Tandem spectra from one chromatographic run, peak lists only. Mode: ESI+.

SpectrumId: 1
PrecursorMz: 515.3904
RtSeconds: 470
mz: [133.1024, 147.1180, 457.3482, 475.3184, 496.3822, 497.3647, 499.3828, 512.3514, 513.3585, 515.3936]
I: [1, 1, 2, 3, 3, 2, 2, 2, 23, 100]

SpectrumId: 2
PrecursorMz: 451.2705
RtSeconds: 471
mz: [107.0874, 133.0878, 149.0602, 205.1609, 229.1603, 233.1529, 395.2066, 435.3271, 449.3240, 451.2706]
I: [3, 4, 6, 7, 6, 6, 9, 3, 23, 100]

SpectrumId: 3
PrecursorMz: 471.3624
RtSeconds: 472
mz: [251.0492, 307.1129, 311.1913, 363.1757, 383.3367, 425.3490, 453.3419, 454.3453, 469.3322, 471.3675]
I: [3, 5, 2, 5, 4, 5, 14, 6, 5, 100]

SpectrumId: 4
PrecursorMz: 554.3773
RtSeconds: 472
mz: [89.0599, 117.0904, 133.0888, 135.1193, 279.2344, 551.2785, 551.3737, 551.8654, 552.3654, 554.3754]
I: [1, 1, 1, 1, 1, 1, 5, 1, 4, 100]

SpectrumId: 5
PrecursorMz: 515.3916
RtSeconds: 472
mz: [121.1034, 161.1349, 233.0776, 496.3857, 497.3633, 498.3729, 512.3500, 512.3920, 513.3587, 515.3942]
I: [2, 1, 2, 3, 2, 2, 1, 1, 23, 100]

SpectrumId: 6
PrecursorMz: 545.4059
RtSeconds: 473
mz: [311.1925, 329.2013, 542.3892, 543.3400, 543.3829, 545.4055]
I: [1, 1, 1, 2, 2, 100]

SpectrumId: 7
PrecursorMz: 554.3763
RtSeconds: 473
mz: [95.0863, 97.1036, 121.1009, 133.0887, 299.2000, 551.3782, 551.8696, 552.2871, 552.3907, 554.3759]
I: [2, 1, 2, 2, 1, 7, 1, 1, 5, 100]

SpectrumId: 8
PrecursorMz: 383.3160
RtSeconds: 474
mz: [311.1921, 312.1958, 330.2054, 381.2768, 383.3168]
I: [9, 8, 7, 4, 100]

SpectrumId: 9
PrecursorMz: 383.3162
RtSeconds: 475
mz: [312.1905, 317.2067, 329.1981, 353.2006, 383.3159]
I: [3, 3, 3, 3, 100]

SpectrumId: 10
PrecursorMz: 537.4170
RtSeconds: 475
mz: [95.0861, 109.1026, 163.1501, 307.1125, 363.1742, 495.3455, 497.2843, 501.3952, 534.3868, 535.3578]
I: [32, 22, 20, 26, 59, 43, 41, 26, 48, 100]

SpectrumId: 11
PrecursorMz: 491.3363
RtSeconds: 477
mz: [95.0875, 192.0495, 211.0965, 363.1735, 449.3046, 450.3044, 473.3608, 488.3570, 489.3282, 491.3323]
I: [16, 21, 79, 21, 100, 31, 17, 25, 60, 84]

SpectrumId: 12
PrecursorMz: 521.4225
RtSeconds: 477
mz: [95.0881, 109.1031, 139.1138, 147.1180, 189.1659, 207.1774, 279.2337, 518.3553, 519.2643, 519.3376]
I: [13, 12, 17, 11, 11, 10, 11, 20, 100, 67]

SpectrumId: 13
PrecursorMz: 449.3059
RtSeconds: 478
mz: [93.0712, 133.1019, 149.0597, 151.0776, 166.0896, 313.2126, 321.2492, 446.3397, 447.3082, 449.3055]
I: [1, 1, 1, 2, 1, 1, 3, 1, 11, 100]

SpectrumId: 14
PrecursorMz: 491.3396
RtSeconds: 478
mz: [131.0873, 211.0970, 307.1106, 363.1765, 439.1982, 449.3044, 450.3112, 489.3279, 489.3546, 491.3359]
I: [12, 48, 12, 12, 12, 100, 26, 42, 43, 92]

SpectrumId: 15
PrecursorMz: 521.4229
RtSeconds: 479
mz: [109.1037, 147.1191, 279.2328, 483.3507, 501.3895, 518.3616, 518.4005, 519.2638, 519.3369, 519.3622]
I: [5, 6, 6, 6, 5, 6, 5, 100, 28, 26]

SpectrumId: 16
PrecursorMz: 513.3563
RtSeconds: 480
mz: [121.1013, 135.1184, 142.1248, 147.1180, 223.1709, 477.3387, 499.3810, 510.3452, 511.3430, 513.3582]
I: [5, 6, 12, 7, 6, 9, 8, 7, 51, 100]

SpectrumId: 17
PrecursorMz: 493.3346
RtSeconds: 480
mz: [95.0865, 149.1328, 211.0959, 363.1781, 439.1986, 449.3024, 450.3075, 473.3622, 491.3369, 493.3334]
I: [8, 5, 7, 6, 5, 33, 22, 5, 69, 100]

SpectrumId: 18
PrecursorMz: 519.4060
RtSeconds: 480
mz: [81.0716, 95.0864, 109.1030, 142.1244, 163.1493, 477.3386, 478.3424, 516.4038, 517.3559, 517.4033]
I: [12, 13, 13, 18, 10, 82, 15, 100, 73, 56]

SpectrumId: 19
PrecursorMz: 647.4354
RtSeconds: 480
mz: [89.0608, 133.0905, 144.0798, 166.0932, 177.1139, 188.1055, 337.1090, 644.4485, 645.4152, 647.4377]
I: [3, 3, 3, 3, 2, 2, 11, 6, 16, 100]

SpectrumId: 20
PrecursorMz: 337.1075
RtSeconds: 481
mz: [81.0711, 319.2271, 335.1841, 337.1067]
I: [6, 6, 18, 100]

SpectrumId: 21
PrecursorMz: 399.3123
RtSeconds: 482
mz: [149.1355, 337.2134, 343.1896, 397.2890, 399.3110]
I: [3, 3, 3, 8, 100]

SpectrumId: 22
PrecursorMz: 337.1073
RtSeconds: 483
mz: [189.0081, 249.1260, 267.1560, 319.1974, 319.2295, 335.1861, 337.1064]
I: [4, 5, 4, 7, 5, 22, 100]

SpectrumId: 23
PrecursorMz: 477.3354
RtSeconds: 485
mz: [165.0930, 251.0488, 252.0546, 307.1112, 308.1178, 363.1748, 364.1758, 474.3177, 475.3379, 477.3365]
I: [4, 20, 3, 20, 4, 19, 5, 2, 11, 100]

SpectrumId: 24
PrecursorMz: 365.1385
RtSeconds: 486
mz: [133.1048, 243.1001, 319.1969, 320.2005, 337.2096, 338.2098, 339.2161, 355.2177, 363.2243, 365.1389]
I: [5, 7, 23, 8, 99, 12, 7, 13, 6, 100]

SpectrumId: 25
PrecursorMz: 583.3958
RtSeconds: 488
mz: [117.0927, 144.0776, 267.1580, 317.1717, 563.3800, 580.3882, 580.8873, 581.2912, 581.3903, 583.3956]
I: [1, 1, 1, 1, 1, 2, 1, 1, 8, 100]

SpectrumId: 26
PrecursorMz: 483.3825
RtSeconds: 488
mz: [201.1500, 281.1740, 369.2140, 453.3732, 463.3509, 465.3654, 480.3457, 481.3183, 481.3662, 483.3831]
I: [3, 3, 3, 7, 3, 3, 5, 30, 35, 100]

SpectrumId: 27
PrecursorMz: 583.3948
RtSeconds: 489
mz: [81.0705, 89.0617, 117.0919, 267.1567, 317.1757, 563.3735, 580.3589, 581.2854, 581.3788, 583.3961]
I: [1, 1, 2, 1, 1, 2, 3, 1, 8, 100]

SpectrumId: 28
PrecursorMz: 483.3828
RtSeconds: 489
mz: [162.0244, 281.1790, 453.3657, 454.3739, 465.3821, 480.3228, 481.3190, 481.3618, 483.3834]
I: [4, 3, 8, 4, 2, 4, 37, 31, 100]

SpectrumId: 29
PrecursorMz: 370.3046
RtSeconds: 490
mz: [110.9763, 252.2730, 368.4279, 370.3045]
I: [3, 2, 100, 52]

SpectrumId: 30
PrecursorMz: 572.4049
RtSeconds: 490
mz: [81.0698, 95.0871, 139.1132, 147.1162, 161.1349, 277.2167, 279.2363, 461.3699, 569.3954, 570.3990]
I: [50, 53, 50, 41, 40, 43, 100, 50, 79, 40]

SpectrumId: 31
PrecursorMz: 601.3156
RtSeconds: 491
mz: [179.0703, 259.0371, 315.1000, 471.1779, 499.2455, 501.2629, 527.2412, 545.2516, 546.2561, 601.3138]
I: [12, 16, 38, 10, 11, 5, 17, 19, 5, 100]

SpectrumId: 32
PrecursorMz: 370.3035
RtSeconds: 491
mz: [368.3167, 368.3629, 368.4282, 370.3037]
I: [5, 2, 100, 31]

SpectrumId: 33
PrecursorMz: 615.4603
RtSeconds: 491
mz: [235.1333, 317.1758, 319.2276, 336.2292, 595.4391, 597.4495, 612.4321, 613.3699, 613.4442, 615.4608]
I: [7, 6, 4, 4, 4, 8, 7, 7, 49, 100]

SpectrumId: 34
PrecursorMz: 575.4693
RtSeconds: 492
mz: [139.1135, 149.1354, 180.9922, 235.0007, 262.9972, 277.2186, 279.2346, 461.3630, 557.4575, 573.3849]
I: [42, 27, 45, 37, 98, 31, 78, 65, 35, 100]

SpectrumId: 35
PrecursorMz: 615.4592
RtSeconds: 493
mz: [235.1326, 317.1772, 319.2271, 336.2292, 595.4319, 597.4534, 598.4620, 612.4216, 613.4436, 615.4608]
I: [4, 3, 3, 5, 3, 6, 4, 8, 33, 100]

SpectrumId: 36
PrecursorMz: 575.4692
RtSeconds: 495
mz: [95.0865, 139.1138, 180.9921, 235.0028, 262.9969, 279.2357, 389.3473, 461.3656, 557.4604, 573.3803]
I: [28, 39, 43, 39, 100, 44, 26, 36, 30, 61]

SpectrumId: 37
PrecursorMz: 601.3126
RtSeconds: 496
mz: [179.0700, 259.0359, 315.0991, 316.1022, 471.1776, 499.2446, 527.2395, 545.2501, 546.2529, 601.3131]
I: [14, 19, 41, 5, 9, 11, 16, 17, 6, 100]

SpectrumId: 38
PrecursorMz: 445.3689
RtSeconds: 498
mz: [121.1036, 149.0974, 165.0923, 173.0999, 179.0695, 191.1100, 203.1073, 205.1232, 442.3304, 443.3327]
I: [10, 9, 46, 7, 7, 10, 7, 13, 15, 100]

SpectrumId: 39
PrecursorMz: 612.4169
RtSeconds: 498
mz: [279.2346, 317.1749, 319.2265, 336.2322, 597.4482, 598.4529, 609.4113, 609.9079, 610.4215, 612.4156]
I: [6, 6, 3, 3, 7, 3, 14, 3, 7, 100]

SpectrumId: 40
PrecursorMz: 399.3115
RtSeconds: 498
mz: [163.0797, 396.3490, 397.2952, 397.3582, 399.3098]
I: [3, 5, 11, 8, 100]

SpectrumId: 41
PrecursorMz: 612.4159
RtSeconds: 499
mz: [117.0915, 177.1150, 279.2360, 317.1726, 336.2291, 597.4486, 609.4140, 609.9113, 610.4180, 612.4166]
I: [1, 1, 1, 4, 2, 4, 8, 2, 4, 100]

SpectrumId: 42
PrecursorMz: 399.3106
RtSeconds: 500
mz: [109.0668, 109.1018, 137.0601, 163.0758, 177.0943, 191.1096, 396.3435, 397.2929, 397.3543, 399.3106]
I: [5, 5, 74, 10, 20, 14, 8, 11, 6, 100]

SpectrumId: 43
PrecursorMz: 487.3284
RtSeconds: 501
mz: [81.0708, 95.0828, 97.1008, 107.0878, 191.1807, 233.0759, 484.3476, 484.3705, 485.3603, 487.3279]
I: [2, 1, 2, 2, 2, 2, 2, 2, 48, 100]

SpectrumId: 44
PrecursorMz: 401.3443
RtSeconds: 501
mz: [120.0811, 137.0609, 138.0637, 163.0773, 166.0888, 177.0932, 191.1082, 398.3453, 399.2117, 399.3105]
I: [21, 96, 7, 16, 9, 28, 9, 15, 13, 100]

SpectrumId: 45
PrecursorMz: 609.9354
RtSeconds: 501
mz: [95.0853, 144.0806, 175.1331, 279.2351, 389.2535, 606.4064, 607.4109, 608.1440, 608.3497, 608.4153]
I: [21, 17, 19, 33, 19, 18, 100, 20, 27, 57]

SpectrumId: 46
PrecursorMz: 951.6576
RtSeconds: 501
mz: [157.1252, 158.1242, 485.3643, 535.3419, 947.5753, 947.6305, 948.5841, 948.6391, 949.6171, 951.6599]
I: [1, 1, 1, 1, 2, 1, 2, 3, 3, 100]

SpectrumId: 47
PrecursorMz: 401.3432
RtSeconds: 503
mz: [109.0662, 137.0604, 138.0646, 151.0762, 163.0771, 177.0919, 191.1096, 398.3427, 399.2156, 399.3096]
I: [4, 100, 9, 3, 15, 26, 6, 8, 7, 74]

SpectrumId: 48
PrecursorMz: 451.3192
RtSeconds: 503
mz: [407.3355, 433.3091, 449.2474, 449.3070, 451.3209]
I: [5, 9, 6, 13, 100]

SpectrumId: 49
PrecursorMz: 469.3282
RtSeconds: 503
mz: [119.0893, 133.1030, 149.0597, 187.0387, 188.0426, 205.0523, 466.3276, 467.3485, 469.3311]
I: [7, 8, 6, 100, 7, 9, 5, 16, 40]

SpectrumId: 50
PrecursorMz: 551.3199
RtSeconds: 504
mz: [449.2531, 451.2694, 477.2503, 478.2523, 495.2569, 548.3625, 548.4109, 549.3289, 549.3734, 551.3198]
I: [9, 5, 12, 4, 7, 6, 3, 12, 12, 100]

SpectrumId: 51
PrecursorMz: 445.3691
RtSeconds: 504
mz: [81.0710, 95.0867, 119.0862, 133.1022, 151.0784, 165.0921, 179.0687, 205.1254, 389.1600, 443.3345]
I: [7, 7, 6, 7, 9, 33, 11, 7, 7, 100]

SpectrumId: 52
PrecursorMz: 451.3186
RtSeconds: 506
mz: [109.1044, 283.2677, 407.3321, 433.3167, 448.2835, 449.3073, 451.3204]
I: [5, 4, 4, 5, 4, 18, 100]

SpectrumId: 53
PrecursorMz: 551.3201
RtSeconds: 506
mz: [107.0875, 133.0870, 223.0620, 299.0595, 449.2586, 477.2498, 495.2546, 548.3597, 549.3427, 551.3212]
I: [3, 4, 4, 3, 12, 9, 7, 15, 25, 100]

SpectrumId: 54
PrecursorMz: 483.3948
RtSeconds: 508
mz: [120.0807, 123.1187, 149.0618, 466.3693, 480.3065, 480.3402, 481.2790, 481.3647, 483.3940]
I: [3, 2, 2, 3, 2, 3, 5, 23, 100]

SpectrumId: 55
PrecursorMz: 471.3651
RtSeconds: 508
mz: [135.1172, 137.0968, 157.0875, 187.0387, 251.0509, 363.1764, 454.3651, 455.3526, 469.3646, 471.3670]
I: [4, 5, 4, 15, 7, 6, 6, 10, 15, 100]

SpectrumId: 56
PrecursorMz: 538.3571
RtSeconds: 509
mz: [307.1114, 363.1716, 477.3409, 497.2740, 535.2800, 535.3876, 536.2760, 536.3627, 536.4064, 538.3599]
I: [3, 5, 3, 6, 7, 16, 6, 5, 8, 100]

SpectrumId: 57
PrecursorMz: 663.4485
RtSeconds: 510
mz: [339.2253, 660.4493, 660.5079, 660.5774, 660.7769, 660.9786, 661.1787, 661.3636, 661.4387, 663.4485]
I: [4, 8, 3, 7, 7, 6, 5, 16, 16, 100]

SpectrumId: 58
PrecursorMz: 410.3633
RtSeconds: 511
mz: [100.1123, 158.1568, 184.1321, 339.2225, 357.2322, 375.3283, 392.3510, 393.3424, 394.3387, 410.3649]
I: [8, 8, 6, 15, 6, 7, 13, 16, 6, 100]

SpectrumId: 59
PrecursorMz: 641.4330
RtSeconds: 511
mz: [133.0877, 144.0775, 166.0915, 211.0996, 305.1563, 621.4537, 638.4476, 638.9240, 639.4514, 641.4359]
I: [2, 1, 2, 1, 2, 1, 5, 2, 10, 100]

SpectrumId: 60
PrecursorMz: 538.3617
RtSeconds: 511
mz: [195.0997, 307.1135, 335.2189, 363.1708, 364.1812, 497.2785, 535.2821, 535.3594, 536.3861, 538.3622]
I: [4, 5, 5, 10, 5, 9, 5, 24, 11, 100]

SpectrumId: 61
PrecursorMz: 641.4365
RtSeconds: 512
mz: [117.0920, 133.0869, 144.0777, 175.1343, 177.1131, 305.1596, 621.4438, 638.4466, 639.4462, 641.4357]
I: [2, 2, 2, 1, 1, 2, 2, 4, 8, 100]

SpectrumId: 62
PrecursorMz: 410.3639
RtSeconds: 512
mz: [100.1125, 339.2225, 340.2302, 357.2306, 375.3300, 382.3694, 392.3502, 393.3426, 394.3438, 410.3647]
I: [9, 29, 5, 10, 7, 6, 20, 19, 8, 100]

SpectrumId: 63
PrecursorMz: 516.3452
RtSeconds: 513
mz: [157.1232, 313.2831, 321.2408, 475.3217, 477.3242, 478.3419, 495.3249, 513.3475, 514.3538, 516.3472]
I: [2, 2, 1, 2, 1, 1, 2, 7, 4, 100]

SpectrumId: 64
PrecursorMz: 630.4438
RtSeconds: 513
mz: [117.0922, 133.0848, 175.1360, 319.2265, 327.2297, 335.2168, 627.4429, 628.3710, 628.4305, 630.4452]
I: [46, 29, 26, 36, 61, 35, 100, 40, 59, 80]

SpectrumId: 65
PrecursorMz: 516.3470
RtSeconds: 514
mz: [149.1333, 157.1254, 175.1110, 245.1366, 317.1755, 475.3189, 513.2896, 513.3578, 514.3580, 516.3470]
I: [2, 1, 1, 2, 1, 2, 2, 7, 4, 100]

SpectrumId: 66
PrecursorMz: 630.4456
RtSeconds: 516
mz: [117.0916, 144.0795, 149.0614, 188.1039, 389.2494, 593.3785, 627.4492, 627.8521, 628.0186, 628.4431]
I: [44, 45, 61, 41, 42, 39, 100, 39, 45, 66]

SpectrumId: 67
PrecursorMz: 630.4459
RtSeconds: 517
mz: [89.0614, 117.0922, 149.0599, 188.1057, 593.3794, 627.4259, 627.6047, 627.6877, 627.8578, 628.4440]
I: [31, 47, 95, 38, 41, 100, 33, 45, 46, 74]

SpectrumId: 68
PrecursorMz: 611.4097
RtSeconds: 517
mz: [317.1787, 327.2280, 330.1804, 337.2338, 545.3422, 608.1493, 608.4104, 609.3248, 609.4149, 611.4110]
I: [6, 9, 4, 3, 6, 3, 5, 10, 24, 100]

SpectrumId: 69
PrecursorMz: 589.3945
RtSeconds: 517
mz: [109.1031, 144.0790, 149.0610, 166.0920, 279.2323, 337.2337, 557.4576, 586.4246, 587.4269, 589.3938]
I: [2, 3, 3, 2, 4, 4, 3, 5, 21, 100]

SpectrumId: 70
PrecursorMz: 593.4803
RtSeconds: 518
mz: [95.0863, 149.1338, 279.2345, 557.4582, 575.4688, 589.8953, 590.3379, 590.3986, 590.8950, 591.3895]
I: [7, 8, 20, 10, 7, 32, 10, 55, 13, 100]

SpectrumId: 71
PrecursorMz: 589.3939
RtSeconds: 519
mz: [109.1011, 147.1175, 149.0600, 337.2366, 557.4641, 569.4215, 586.3916, 586.4299, 587.4238, 589.3928]
I: [2, 2, 3, 4, 2, 2, 3, 4, 17, 100]

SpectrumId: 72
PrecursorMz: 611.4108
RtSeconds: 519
mz: [317.1745, 335.2213, 427.3545, 607.9446, 608.3506, 608.3914, 609.3295, 609.4123, 609.9086, 611.4103]
I: [12, 7, 7, 7, 9, 7, 15, 46, 9, 100]

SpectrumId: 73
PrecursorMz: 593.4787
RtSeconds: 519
mz: [95.0871, 109.1024, 277.2174, 279.2321, 557.4565, 589.3880, 589.8950, 590.3963, 590.8973, 591.3868]
I: [7, 4, 4, 7, 6, 3, 22, 38, 14, 100]

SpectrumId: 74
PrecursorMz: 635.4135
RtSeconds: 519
mz: [166.0909, 339.2567, 593.3799, 594.3847, 615.4280, 631.9321, 632.4260, 632.8558, 633.4240, 635.4122]
I: [3, 2, 6, 2, 2, 2, 9, 3, 23, 100]

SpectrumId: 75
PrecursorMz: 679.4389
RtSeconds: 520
mz: [144.0775, 177.1110, 337.1039, 365.1384, 675.9463, 676.4512, 677.1334, 677.4493, 677.6345, 679.4397]
I: [4, 5, 8, 21, 6, 10, 5, 21, 5, 100]

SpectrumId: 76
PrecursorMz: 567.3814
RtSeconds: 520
mz: [97.1004, 145.1013, 158.9642, 226.9485, 546.3658, 547.4254, 564.1202, 564.3769, 565.3818, 567.3811]
I: [2, 1, 2, 1, 2, 1, 2, 4, 12, 100]

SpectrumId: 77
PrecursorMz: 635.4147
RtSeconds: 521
mz: [144.0779, 166.0916, 621.4466, 631.9258, 632.4383, 633.1061, 633.3480, 633.4276, 633.4638, 635.4128]
I: [5, 4, 4, 6, 11, 4, 5, 16, 17, 100]

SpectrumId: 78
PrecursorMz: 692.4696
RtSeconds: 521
mz: [177.1136, 522.5239, 631.4285, 678.1926, 678.5868, 689.4000, 689.4933, 689.7256, 690.4927, 692.4707]
I: [2, 4, 5, 2, 3, 4, 13, 3, 6, 100]

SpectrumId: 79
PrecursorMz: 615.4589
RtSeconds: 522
mz: [317.1738, 318.1818, 335.2211, 337.2370, 338.2391, 597.4603, 599.4636, 612.4189, 613.4426, 615.4593]
I: [9, 2, 2, 7, 2, 2, 3, 6, 28, 100]

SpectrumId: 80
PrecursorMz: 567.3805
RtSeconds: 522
mz: [157.1226, 158.9638, 226.9512, 546.3558, 546.8555, 564.1310, 564.3715, 564.4340, 565.3808, 567.3798]
I: [1, 1, 1, 1, 1, 1, 2, 2, 6, 100]

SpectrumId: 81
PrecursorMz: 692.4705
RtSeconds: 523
mz: [133.0857, 166.0910, 175.1346, 631.4228, 633.4333, 689.3962, 689.4960, 690.4501, 690.5066, 692.4698]
I: [3, 3, 4, 4, 3, 4, 15, 4, 6, 100]

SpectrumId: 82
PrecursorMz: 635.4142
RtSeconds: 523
mz: [89.0607, 144.0796, 359.2171, 615.4343, 631.9234, 632.4293, 633.3605, 633.4206, 633.4607, 635.4161]
I: [4, 5, 5, 4, 3, 13, 6, 17, 15, 100]

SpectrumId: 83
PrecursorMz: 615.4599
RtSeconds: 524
mz: [317.1730, 335.2189, 337.2372, 338.2407, 597.4557, 599.4607, 612.4188, 613.3502, 613.4430, 615.4598]
I: [5, 2, 12, 3, 2, 2, 4, 2, 20, 100]

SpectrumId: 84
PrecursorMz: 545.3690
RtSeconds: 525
mz: [149.0597, 486.3950, 524.3460, 524.8465, 542.4099, 543.4127, 545.3685]
I: [1, 1, 1, 1, 1, 2, 100]

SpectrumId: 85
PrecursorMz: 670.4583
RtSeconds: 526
mz: [117.0909, 149.0616, 175.1351, 637.4373, 667.4594, 667.5075, 668.4523, 668.5084, 670.4583]
I: [1, 1, 1, 1, 1, 2, 1, 1, 100]

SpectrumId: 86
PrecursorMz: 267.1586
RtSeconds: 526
mz: [249.1483, 267.1584]
I: [32, 100]

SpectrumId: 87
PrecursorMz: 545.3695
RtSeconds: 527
mz: [149.0609, 337.1054, 486.3992, 524.3487, 524.8450, 542.3884, 543.4164, 545.3692]
I: [1, 1, 1, 1, 1, 1, 1, 100]

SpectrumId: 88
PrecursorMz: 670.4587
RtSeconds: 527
mz: [117.0913, 149.0601, 175.1345, 389.2559, 660.7744, 667.4350, 667.5162, 668.4529, 668.5201, 670.4586]
I: [1, 1, 1, 1, 1, 1, 1, 1, 1, 100]

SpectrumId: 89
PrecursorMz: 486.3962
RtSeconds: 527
mz: [147.1191, 151.1118, 303.2356, 451.3547, 468.3896, 469.3722, 470.3739, 483.3556, 484.3700, 486.3949]
I: [2, 2, 2, 3, 6, 17, 4, 2, 3, 100]

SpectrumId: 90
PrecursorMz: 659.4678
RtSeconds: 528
mz: [117.0923, 643.1666, 643.3625, 643.5541, 656.4597, 657.0446, 657.2181, 657.3840, 657.4392, 657.4891]
I: [30, 24, 23, 22, 28, 22, 25, 38, 58, 100]

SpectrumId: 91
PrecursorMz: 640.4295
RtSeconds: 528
mz: [144.0790, 166.0907, 305.1588, 359.2191, 625.5643, 637.4377, 637.5059, 638.4439, 638.4991, 640.4293]
I: [2, 3, 3, 4, 2, 28, 6, 12, 4, 100]

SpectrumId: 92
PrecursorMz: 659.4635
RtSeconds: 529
mz: [117.0919, 133.0862, 166.0927, 621.4263, 656.4554, 657.2078, 657.3743, 657.4397, 657.4825, 657.5380]
I: [34, 29, 37, 31, 34, 30, 50, 62, 100, 35]

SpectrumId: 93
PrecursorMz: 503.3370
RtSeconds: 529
mz: [463.3229, 464.3278, 465.3269, 500.3960, 501.2841, 501.3328, 503.3357]
I: [3, 1, 1, 3, 1, 4, 100]

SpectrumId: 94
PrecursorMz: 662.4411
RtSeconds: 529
mz: [175.1346, 389.2530, 563.3792, 659.4342, 660.0356, 660.3690, 660.4315, 660.5737, 660.7770, 662.4426]
I: [7, 7, 8, 26, 7, 8, 15, 17, 22, 100]

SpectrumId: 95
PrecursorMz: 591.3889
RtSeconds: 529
mz: [137.1340, 279.2355, 316.2007, 337.2359, 557.4611, 588.3914, 588.4437, 589.4058, 589.4459, 591.3889]
I: [2, 3, 3, 4, 4, 3, 3, 9, 11, 100]

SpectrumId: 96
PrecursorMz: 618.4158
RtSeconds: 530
mz: [317.1744, 335.2213, 337.2371, 477.9909, 540.0087, 558.0167, 615.4594, 616.4633, 616.5460, 618.4142]
I: [4, 4, 18, 6, 14, 6, 100, 43, 4, 90]

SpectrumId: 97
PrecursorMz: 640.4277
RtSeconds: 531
mz: [133.0872, 144.0792, 157.1246, 359.2158, 619.4279, 621.4419, 625.7512, 637.4386, 638.4433, 640.4286]
I: [3, 2, 2, 6, 3, 3, 3, 39, 20, 100]

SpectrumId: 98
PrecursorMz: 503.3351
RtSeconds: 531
mz: [459.3250, 460.3295, 461.3359, 463.3174, 464.3242, 500.4127, 501.3046, 501.3550, 501.3918, 503.3365]
I: [45, 22, 4, 5, 2, 4, 2, 3, 3, 100]

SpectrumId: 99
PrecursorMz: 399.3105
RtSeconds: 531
mz: [397.2993, 397.3335, 399.3109]
I: [6, 37, 100]

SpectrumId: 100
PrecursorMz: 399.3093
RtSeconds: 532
mz: [397.3295, 399.3097]
I: [30, 100]

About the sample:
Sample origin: Homo sapiens
Acquired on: impact
Preparation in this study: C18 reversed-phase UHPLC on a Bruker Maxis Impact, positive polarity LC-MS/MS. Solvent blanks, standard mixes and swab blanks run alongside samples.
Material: Urine
Method: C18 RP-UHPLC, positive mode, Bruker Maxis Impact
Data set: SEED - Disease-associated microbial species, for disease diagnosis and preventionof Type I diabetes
